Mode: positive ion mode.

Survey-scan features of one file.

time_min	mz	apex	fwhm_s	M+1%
0.48	293.887	9.1e0	7	-
0.49	113.943	1.1e1	7	-
0.49	272.875	8.1e0	6	-
0.51	161.969	1.1e1	28	-
0.53	101.096	8.1e0	10	-
0.53	236.942	6.1e0	5	-
0.53	109.969	5.1e0	21	-
0.53	403.736	5.1e0	5	-
0.54	103.960	1.0e1	9	-
0.54	250.862	9.1e0	6	-
0.56	117.935	1.2e1	20	-
0.56	185.985	1.2e1	6	-
0.56	520.741	4.1e0	8	-
0.58	127.973	3.0e0	7	-
0.60	125.964	1.9e1	22	-
0.60	267.876	1.0e1	10	-
0.60	155.976	1.0e1	5	-
0.61	138.976	2.0e1	8	-
0.61	101.011	5.1e0	7	-
0.63	113.940	9.1e0	5	-
0.65	144.963	1.6e1	6	-
0.65	113.967	1.2e1	7	-
0.87	120.066	2.1e1	4	-
0.92	160.952	1.8e1	5	-
0.97	671.927	1.5e1	10	-
0.99	245.984	2.1e1	12	-
0.99	645.936	2.0e1	12	-
0.99	123.005	2.0e1	11	-
0.99	116.508	1.4e1	14	-
1.00	380.024	1.7e1	6	-
1.02	658.936	2.1e1	9	-
1.02	128.986	1.9e1	17	-
1.02	106.048	9.1e0	6	-
1.04	599.008	1.5e1	6	-
1.05	452.855	2.2e1	6	-
1.05	583.897	2.0e1	5	-
1.05	510.898	1.2e1	8	-
1.07	261.053	2.2e1	7	-
1.07	497.947	1.0e1	5	-
1.07	371.930	9.1e0	9	-
1.09	185.973	2.2e1	13	-
1.11	431.876	1.8e1	12	-
1.11	173.980	1.6e1	9	-
1.11	420.921	1.5e1	7	-
1.11	740.867	1.5e1	7	-
1.11	229.023	1.2e1	8	-
1.12	755.837	1.3e1	10	-
1.12	415.901	1.1e1	7	-
1.14	147.078	1.9e1	9	-
1.14	100.991	1.3e1	9	-
1.14	221.082	9.1e0	9	-
1.14	219.992	8.1e0	10	-
1.16	436.891	1.6e1	7	-
1.17	444.860	1.0e1	10	-
1.17	112.005	1.0e1	9	-
1.17	300.939	9.1e0	7	-
1.19	162.949	1.5e1	4	-
1.21	281.053	1.9e1	10	-
1.21	100.507	1.4e1	3	-
1.24	146.960	9.1e0	18	-
1.24	116.955	8.4e0	5	-
1.24	425.912	6.1e0	12	-
1.29	298.076	8.6e0	9	-
1.31	130.967	1.3e1	5	-
1.31	113.940	4.1e0	5	-
1.33	128.954	1.8e1	4	-
1.33	133.975	6.1e0	5	-
1.34	182.959	1.4e1	8	-
1.34	113.966	1.1e1	22	-
1.34	178.995	8.9e0	8	-
1.36	261.058	1.7e1	14	-
1.36	230.989	7.9e0	7	-
1.36	146.995	5.1e0	5	-
1.38	110.976	1.5e1	7	-
1.38	125.962	1.3e1	6	-
1.38	128.028	1.1e1	9	-
1.38	194.957	8.0e0	7	-
1.38	101.026	5.1e0	8	-
1.39	203.978	1.5e1	5	-
1.41	147.953	2.1e1	14	-
1.41	137.966	1.8e1	10	-
1.43	281.058	1.7e1	11	-
1.43	131.951	1.3e1	6	-
1.43	128.950	7.1e0	6	-
1.45	157.010	1.9e1	7	-
1.45	103.964	1.1e1	15	-
1.45	313.908	5.1e0	7	-
1.46	140.954	2.0e1	10	-
1.46	189.036	1.1e1	10	-
1.46	299.070	9.1e0	6	-
1.48	355.933	1.9e1	6	-
1.48	185.978	1.6e1	8	-
1.48	271.967	1.4e1	10	-
1.48	248.951	1.1e1	7	-
1.53	178.037	1.4e1	5	-
1.55	376.851	6.1e0	10	-
1.56	137.963	1.6e1	23	-
1.60	128.955	1.6e1	10	-
1.63	411.009	2.0e1	12	-
1.63	224.973	2.0e1	9	-
1.63	252.972	1.8e1	6	-
1.63	261.056	1.0e1	8	-
1.63	388.850	6.1e0	11	-
1.63	200.977	5.1e0	11	-
1.65	361.955	1.6e1	12	-
1.65	293.997	9.1e0	6	-
1.65	130.965	8.1e0	11	-
1.68	113.965	1.6e1	10	-
1.68	453.851	1.2e1	6	-
1.68	223.064	1.1e1	6	-
1.70	322.974	9.9e0	7	-
1.70	313.892	7.1e0	6	-
1.72	139.001	1.9e1	9	-
1.73	161.972	1.0e1	12	-
1.73	108.961	9.1e0	6	-
1.75	146.961	1.2e1	4	-
1.77	114.955	1.6e1	12	-
1.77	385.853	9.1e0	9	-
1.79	153.958	5.8e0	6	-
1.79	145.048	3.0e0	6	-
1.80	126.967	9.1e0	13	-
1.82	241.154	1.3e1	8	-
1.84	113.962	1.8e1	15	-
1.84	374.831	6.1e0	11	-
1.85	103.962	1.5e1	10	-
1.85	159.972	8.1e0	9	-
1.90	183.990	1.6e1	5	-
1.90	250.975	1.5e1	3	-
1.90	109.969	9.1e0	10	-
1.90	116.951	8.1e0	7	-
1.90	179.069	5.1e0	11	-
1.92	233.976	7.5e0	8	-
1.92	219.050	7.1e0	8	-
1.94	126.970	1.3e1	15	-
1.94	155.968	9.1e0	4	-
1.94	153.127	5.1e0	11	-
1.94	118.964	5.1e0	7	-
1.94	445.769	5.1e0	6	-
1.97	254.995	1.6e1	10	-
1.97	119.961	9.1e0	6	-
1.97	299.075	7.1e0	9	-
1.97	145.045	4.3e0	9	-
1.97	211.431	4.1e0	7	-
1.99	108.963	1.1e1	14	-
1.99	135.967	1.1e1	13	-
2.01	128.951	1.8e1	13	-
2.01	114.956	1.7e1	7	-
2.02	185.985	1.3e1	4	-
2.02	440.757	4.1e0	9	-
2.04	267.903	1.1e1	13	-
2.04	313.914	7.1e0	12	-
2.06	146.959	7.1e0	10	-
2.06	221.087	6.6e0	7	-
2.06	199.982	4.1e0	10	-
2.07	130.970	1.7e1	24	-
2.07	101.013	1.3e1	10	-
2.07	304.852	1.0e1	20	-
2.09	147.955	2.1e1	9	-
2.11	187.977	9.1e0	10	-
2.13	100.960	1.4e1	6	-
2.13	178.990	1.4e1	31	-
2.13	118.960	8.1e0	10	-
2.14	100.013	1.9e1	17	-
2.16	161.967	1.4e1	5	-
2.16	223.993	1.0e1	16	-
2.16	244.881	5.1e0	11	-
2.16	171.150	5.1e0	8	-
2.18	110.977	9.1e0	19	-
2.18	103.965	9.1e0	19	-
2.18	155.968	8.9e0	10	-
2.19	135.970	1.1e1	10	-
2.19	102.508	8.1e0	13	-
2.19	265.858	7.1e0	8	-
2.19	130.049	5.1e0	7	-
2.21	141.991	1.5e1	8	-
2.21	158.007	9.3e0	9	-
2.21	109.968	9.1e0	11	-
2.21	272.871	8.9e0	9	-
2.21	179.068	4.2e0	16	-
2.24	153.962	6.1e0	8	-
2.24	318.034	6.1e0	9	-
2.26	114.971	2.2e1	5	-
2.26	126.966	1.3e1	5	-
2.28	243.887	7.1e0	8	-
2.28	105.959	3.0e0	6	-
2.30	298.088	9.1e0	9	-
2.31	385.839	9.1e0	14	-
2.31	118.969	6.1e0	18	-
2.35	182.964	2.1e1	18	-
2.36	110.978	8.1e0	8	-
2.38	103.960	8.1e0	19	-
2.41	153.125	6.1e0	14	-
2.43	158.002	1.1e1	7	-
2.45	112.958	9.1e0	29	-
2.48	383.830	1.3e1	9	-
2.48	156.994	4.1e0	8	-
2.50	267.899	1.4e1	9	-
2.50	147.951	1.3e1	7	-
2.50	306.898	1.0e1	9	-
2.50	102.503	7.1e0	18	-
2.50	331.822	6.1e0	10	-
2.50	109.514	5.1e0	11	-
2.50	102.953	4.1e0	9	-
2.57	382.842	9.1e0	13	-
2.57	179.064	7.1e0	8	-
2.57	298.850	7.1e0	8	-
2.58	146.956	8.1e0	5	-
2.58	211.425	6.1e0	9	-
2.62	243.883	7.1e0	12	-
2.62	116.974	7.1e0	8	-
2.64	108.516	8.1e0	42	-
2.65	178.991	1.7e1	5	-
2.67	223.062	8.1e0	6	-
2.67	109.513	5.1e0	7	-
2.69	156.968	9.1e0	9	-
2.69	103.966	8.1e0	11	-
2.70	225.071	1.5e1	6	-
2.70	119.961	1.4e1	23	-
2.70	161.967	8.1e0	10	-
2.70	128.030	6.1e0	11	-
2.72	147.950	1.4e1	9	-
2.74	114.973	1.5e1	12	-
2.74	304.852	1.3e1	13	-
2.74	313.908	9.1e0	9	-
2.74	155.967	8.1e0	12	-
2.74	379.839	7.5e0	13	-
2.74	160.042	4.1e0	8	-
2.75	153.959	9.2e0	20	-
2.75	109.969	8.1e0	10	-
2.77	178.994	1.2e1	6	-
2.77	302.864	1.1e1	10	-
2.79	110.975	1.1e1	10	-
2.81	130.969	2.1e1	20	-
2.81	128.954	2.1e1	24	-
2.81	408.777	7.1e0	6	-
2.82	156.988	9.6e0	5	-
2.82	386.845	8.1e0	7	-
2.82	179.068	8.1e0	9	-
2.84	126.969	1.4e1	9	-
2.84	382.845	1.0e1	12	-
2.86	281.045	1.1e1	7	-
2.91	112.954	9.7e0	6	-
2.92	135.971	1.8e1	37	-
2.94	223.068	8.1e0	8	-
2.98	110.975	1.3e1	14	-
2.98	380.840	9.9e0	11	-
2.98	250.866	6.1e0	15	-
2.99	267.900	1.3e1	8	-
2.99	403.760	7.1e0	8	-
2.99	165.980	6.6e0	9	-
3.01	391.286	6.1e0	9	-
3.03	119.958	1.6e1	15	-
3.03	313.903	9.1e0	16	-
3.04	297.081	1.7e1	10	-
3.04	116.971	1.0e1	13	-
3.04	142.964	1.0e1	7	-
3.04	109.965	8.0e0	16	-
3.06	109.512	5.1e0	15	-
3.06	101.935	3.0e0	7	-
3.08	178.993	1.4e1	13	-
3.09	178.990	1.4e1	12	-
3.09	384.835	9.1e0	18	-
3.09	102.506	9.1e0	21	-
3.11	128.033	7.1e0	16	-
3.13	153.958	1.1e1	7	-
3.13	189.929	4.1e0	17	-
3.15	124.961	1.2e1	5	-
3.15	144.959	8.1e0	10	-
3.15	184.921	5.1e0	8	-
3.15	208.941	5.1e0	12	-
3.18	161.970	8.9e0	14	-
3.18	153.125	5.1e0	9	-
3.18	179.070	5.1e0	9	-
3.18	112.018	4.1e0	8	-
3.20	221.083	8.5e0	10	-
3.21	144.964	8.2e0	5	-
3.21	383.849	7.4e0	5	-
3.23	223.987	9.1e0	8	-
3.25	101.008	2.0e1	23	-
3.26	184.925	4.1e0	6	-
3.28	108.515	8.9e0	15	-
3.30	182.961	2.1e1	34	-
3.30	231.977	7.1e0	9	-
3.32	108.962	1.7e1	37	-
3.32	112.956	9.1e0	14	-
3.32	391.290	7.1e0	7	-
3.33	128.951	1.6e1	16	-
3.33	301.849	1.0e1	6	-
3.33	155.970	8.1e0	26	-
3.35	111.018	2.0e1	3	-
3.35	153.963	1.3e1	6	-
3.35	117.933	1.1e1	12	-
3.37	145.050	1.7e1	8	-
3.42	383.855	8.0e0	8	-
3.47	111.018	1.6e1	5	-
3.47	158.004	1.1e1	15	-
3.47	444.756	7.5e0	8	-
3.47	551.998	6.1e0	7	-
3.49	297.081	2.0e1	12	-
3.49	128.953	1.9e1	14	-
3.49	100.962	1.5e1	29	-
3.49	185.991	1.1e1	7	-
3.50	301.865	1.1e1	5	-
3.50	153.125	1.0e1	6	-
3.50	127.974	4.1e0	6	-
3.52	149.990	5.1e0	6	-
3.54	109.969	1.1e1	31	-
3.55	112.958	1.5e1	13	-
3.55	379.835	6.1e0	11	-
3.57	149.945	8.1e0	7	-
3.59	384.837	1.6e1	7	-
3.59	161.970	6.1e0	14	-
3.60	130.970	1.6e1	7	-
3.62	135.972	1.3e1	12	-
3.62	108.514	1.0e1	15	-
3.62	159.966	8.1e0	8	-
3.64	277.163	1.2e1	7	-
3.66	646.113	1.9e1	6	-
3.66	632.135	1.6e1	4	-
3.67	378.834	7.1e0	9	-
3.69	221.079	1.1e1	5	-
3.69	171.145	5.1e0	9	-
3.71	300.855	1.0e1	11	-
3.71	252.861	6.1e0	7	-
3.71	127.042	3.3e0	9	-
3.72	142.961	8.9e0	11	-
3.74	182.965	2.1e1	7	-
3.74	103.962	1.2e1	8	-
3.74	153.961	7.1e0	7	-
3.76	158.005	1.0e1	10	-
3.76	101.096	6.0e0	4	-
3.79	380.846	1.1e1	19	-
3.79	153.957	1.0e1	7	-
3.81	185.920	9.1e0	8	-
3.84	100.958	1.8e1	8	-
3.86	595.181	1.4e1	9	-
3.86	116.972	8.1e0	8	-
3.88	144.962	1.5e1	9	-
3.88	156.988	9.1e0	10	-
3.88	108.518	7.1e0	9	-
3.89	149.937	5.1e0	10	-
3.91	176.072	2.1e1	7	-
3.91	145.051	1.4e1	9	-
3.94	742.210	1.5e1	8	-
3.96	130.966	1.9e1	31	-
3.98	119.959	1.4e1	39	-
4.00	144.968	9.7e0	7	-
4.00	128.029	7.1e0	6	-
4.01	112.959	2.0e1	16	-
4.03	267.897	1.7e1	12	-
4.05	159.964	1.1e1	9	-
4.05	158.003	1.0e1	8	-
4.05	118.965	9.8e0	14	-
4.05	124.953	9.1e0	5	-
4.06	187.926	1.5e1	6	-
4.06	236.939	1.0e1	10	-
4.08	197.120	1.1e1	3	-
4.11	110.976	1.0e1	7	-
4.13	337.829	4.1e0	4	-
4.15	108.960	1.4e1	12	-
4.17	176.971	1.3e1	7	-
4.17	108.514	1.0e1	15	-
4.20	386.843	1.1e1	11	-
4.22	149.936	1.0e1	3	-
4.25	160.074	8.1e0	7	-
4.25	103.960	5.1e0	7	-
4.27	135.972	1.8e1	20	-
4.27	145.051	1.2e1	10	-
4.27	797.012	6.1e0	4	-
4.27	149.021	5.1e0	17	-
4.28	207.141	1.2e1	7	-
4.28	124.962	1.1e1	8	-
4.28	113.937	8.1e0	12	-
4.28	111.975	6.1e0	15	-
4.30	108.964	1.7e1	11	-
4.30	155.008	7.1e0	7	-
4.30	562.746	6.1e0	10	-
4.32	100.958	2.1e1	18	-
4.34	126.968	1.4e1	12	-
4.34	112.955	1.2e1	14	-
4.34	118.963	1.0e1	8	-
4.34	298.860	9.1e0	6	-
4.34	441.765	5.1e0	6	-
4.35	121.962	4.1e0	9	-
4.39	153.961	1.3e1	20	-
4.39	313.901	1.0e1	9	-
4.39	102.509	7.1e0	9	-
4.40	182.965	2.2e1	22	-
4.40	112.958	1.5e1	33	-
4.40	126.972	1.3e1	9	-
4.40	116.972	1.3e1	6	-
4.40	301.862	1.1e1	9	-
4.40	211.424	7.1e0	7	-
4.40	236.995	5.1e0	8	-
4.42	135.969	2.0e1	17	-
4.44	581.098	1.7e1	5	-
4.44	181.923	6.1e0	11	-
4.44	145.052	5.1e0	6	-
4.45	109.967	1.4e1	10	-
4.45	108.518	9.1e0	10	-
